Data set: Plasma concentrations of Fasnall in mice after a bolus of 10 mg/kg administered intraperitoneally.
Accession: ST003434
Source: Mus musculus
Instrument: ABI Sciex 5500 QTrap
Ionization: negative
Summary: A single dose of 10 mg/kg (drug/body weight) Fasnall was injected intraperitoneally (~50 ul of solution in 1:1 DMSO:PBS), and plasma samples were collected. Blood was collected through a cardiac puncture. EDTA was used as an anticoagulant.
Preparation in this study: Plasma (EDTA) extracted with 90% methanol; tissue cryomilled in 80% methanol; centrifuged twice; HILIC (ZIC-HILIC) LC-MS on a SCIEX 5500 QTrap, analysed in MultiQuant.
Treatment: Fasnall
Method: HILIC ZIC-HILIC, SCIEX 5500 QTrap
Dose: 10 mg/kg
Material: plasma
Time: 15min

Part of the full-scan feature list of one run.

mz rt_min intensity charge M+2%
255.230 1.33 6.3e5 - -
227.202 1.33 6.4e4 - -
253.217 1.36 1.6e5 - -
269.249 1.44 4.1e4 - -
143.108 1.47 1.0e5 - -
78.960 1.55 2.3e2 - -
227.202 2.50 3.8e3 - -
73.030 2.66 6.2e4 - -
87.009 3.10 1.2e7 - -
71.014 3.10 2.1e5 - -
88.052 3.10 1.3e4 - -
62.033 3.37 3.6e6 - -
59.015 3.37 7.4e4 - -
59.014 3.40 5.8e5 - -
44.998 3.70 1.3e6 - -
147.045 3.73 1.8e5 - -
78.960 4.03 2.2e2 - -
78.960 4.62 8.4e2 - -
78.960 4.65 7.1e2 - -
78.960 5.53 8.3e2 - -
408.011 5.53 5.7e2 - -
78.960 5.62 4.7e2 - -
99.009 5.64 9.1e2 - -
79.957 5.73 1.2e3 - -
102.056 5.87 2.2e3 - -
272.900 6.03 2.6e3 - -
78.960 6.06 3.6e2 - -
73.033 6.09 8.1e3 - -
408.011 6.25 3.6e2 - -
102.056 6.28 9.3e4 - -
128.035 6.31 2.1e4 - -
78.960 6.31 4.2e2 - -
79.957 6.37 1.1e6 - -
87.009 6.50 1.7e3 - -
88.040 6.53 5.5e3 - -
115.004 6.53 1.2e3 - -
78.960 6.56 4.7e2 - -
73.033 6.74 8.0e5 - -
99.009 6.74 1.0e5 - -
120.012 6.84 1.6e4 - -
115.004 6.84 4.5e3 - -
115.004 6.90 4.9e3 - -
120.012 7.00 1.2e4 - -
74.007 7.19 7.4e2 - -
115.004 7.28 7.0e5 - -
71.014 7.28 2.2e5 - -
71.014 7.35 2.2e5 - -
120.012 7.35 1.2e4 - -
120.012 7.41 2.2e4 - -
120.012 7.51 1.0e3 - -
408.011 7.74 7.1e1 - -
71.014 8.25 4.6e3 - -
111.009 8.84 4.1e5 - -
173.009 9.10 4.8e4 - -
87.009 9.40 1.8e3 - -
